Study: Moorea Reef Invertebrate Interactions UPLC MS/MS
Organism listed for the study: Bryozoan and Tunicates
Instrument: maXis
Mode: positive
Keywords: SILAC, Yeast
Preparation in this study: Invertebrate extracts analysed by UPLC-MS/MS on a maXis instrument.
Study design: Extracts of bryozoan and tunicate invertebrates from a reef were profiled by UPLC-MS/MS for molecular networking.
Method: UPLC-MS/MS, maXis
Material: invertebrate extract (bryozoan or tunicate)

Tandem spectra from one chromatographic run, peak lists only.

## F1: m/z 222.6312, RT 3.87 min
mass         Abund
=========================
134.9389     100
128.0241     31
109.1107     29
141.0475     28
102.0608     28
137.0537     26
142.0487     25
152.9655     24
138.9697     24
170.9607     23
139.0402     23
174.9865     23
196.0935     23
113.8607     22
142.9676     21
185.0380     21
180.9430     20
184.9688     20
202.9823     20
97.9911      20
156.9765     20
187.0808     20

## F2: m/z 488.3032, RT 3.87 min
mass         Abund
=========================
488.3025     100
428.8605     77
238.0395     69
402.0656     59
343.8187     57
184.1111     56
322.3823     54
102.0567     53
355.8604     53
332.9416     51
412.8330     51
176.1170     49
478.8227     49
358.0700     48
413.2494     48
413.9208     48
185.0325     47
386.8890     46
387.3625     46
378.8099     45
416.8517     45
429.4282     45

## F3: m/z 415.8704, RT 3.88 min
mass         Abund
=========================
370.8076     100
355.7852     94
357.7801     71
291.8838     39
370.1287     35
135.9662     34
252.1277     33
261.0546     33
270.9448     32
378.8680     32
127.0358     31
318.8352     31
372.8051     31
270.1302     30
323.2256     30
324.1130     29
119.0829     27
324.8654     27
342.7794     27
350.3737     27
283.1167     27
292.9051     27

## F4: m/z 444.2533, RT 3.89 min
mass         Abund
=========================
141.0468     100
185.0378     41
371.8929     28
352.1852     28
123.0900     27
170.0802     27
260.9195     26
309.0768     26
129.0455     22
313.2167     22
399.2070     22
108.0681     22
384.8766     22
142.0510     21
131.0005     21
275.8282     21
301.1177     21
183.0869     20
286.9008     20
168.0243     20
261.0963     20
351.8680     20

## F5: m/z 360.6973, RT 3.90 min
mass         Abund
=========================
318.1287     100
240.1461     66
338.9135     62
171.0881     60
212.9198     60
300.9070     60
134.9383     59
170.9606     59
290.8967     59
262.9215     58
336.1173     58
300.2831     53
190.9060     52
256.2627     52
344.3129     52
123.0790     49
313.2132     49
249.1049     48
272.8764     48
319.8978     48
220.1604     47
279.1414     47

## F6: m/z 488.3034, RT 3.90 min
mass         Abund
=========================
446.8629     100
358.7928     91
121.1011     84
413.2594     82
452.2651     75
132.0543     74
283.0998     74
100.9946     69
302.1160     69
327.1924     66
163.1106     62
410.8684     62
332.2051     60
312.9105     59
353.0181     59
216.9378     57
350.8759     57
331.0063     56
374.0247     56
209.0891     54
429.1272     54
371.1223     50

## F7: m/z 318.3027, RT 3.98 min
mass         Abund
=========================
256.2650     100
102.0908     83
132.0954     64
257.2654     64
244.8880     42
103.0537     41
181.9609     39
158.0847     38
177.2218     36
254.9016     34
188.9624     33
245.1028     33
95.0852      32
158.9662     30
150.0594     30
258.2724     29
296.8976     29
62.9149      28
73.9338      27
212.0730     27
300.2841     27
312.1649     27

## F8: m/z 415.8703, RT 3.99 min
mass         Abund
=========================
370.8101     100
357.7822     73
355.7834     57
353.7732     56
194.9947     51
332.3754     45
343.2064     45
372.8076     43
324.0268     42
358.7964     41
46.9665      38
259.8891     38
275.1711     38
368.8048     38
207.1060     38
248.9353     38
265.8516     38
273.8464     38
291.8860     38
351.9462     38
353.8555     38
178.0463     37

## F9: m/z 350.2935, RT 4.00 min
mass         Abund
=========================
244.2255     100
245.2305     31
96.0808      31
307.3832     31
253.0854     26
252.9083     25
114.0900     25
278.9055     25
141.0477     24
148.9019     23
172.9559     22
274.9008     21
162.0101     20
297.9028     20
182.1837     19
350.2910     19
283.1835     19
299.8972     19
190.1427     18
318.8634     18
291.8994     18
213.9804     17

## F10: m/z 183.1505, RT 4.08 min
mass         Abund
=========================
133.9768     100
154.9471     41
97.9575      39
47.0770      36
130.9868     36
152.9580     34
104.9624     33
122.9839     33
124.9707     33
139.0446     33
111.9565     32
128.0443     30
138.9297     28
142.9627     27
104.0048     25
106.9627     25
148.8970     24
175.9743     24
120.9588     23
134.9452     23
140.9839     23
138.9673     21

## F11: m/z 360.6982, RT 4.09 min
mass         Abund
=========================
300.2845     100
338.9115     100
331.2161     93
219.1269     90
311.8875     87
287.1972     82
318.9024     81
227.1293     76
257.2570     76
304.1001     76
137.1305     72
290.8830     70
299.8920     70
357.1444     70
248.9353     66
351.1669     66
289.9035     64
315.9117     64
117.0664     63
332.8906     63
194.0793     61
321.9286     61

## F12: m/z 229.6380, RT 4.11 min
mass         Abund
=========================
140.9649     100
210.9534     98
171.1399     86
212.2467     84
193.8049     83
186.9324     81
125.9351     80
147.1257     80
128.0374     75
193.9379     75
214.2304     73
96.9992      70
141.0452     69
194.9502     67
181.9849     64
130.9958     61
209.9407     59
205.0274     58
134.8342     56
182.1916     56
205.0758     55
174.9677     53
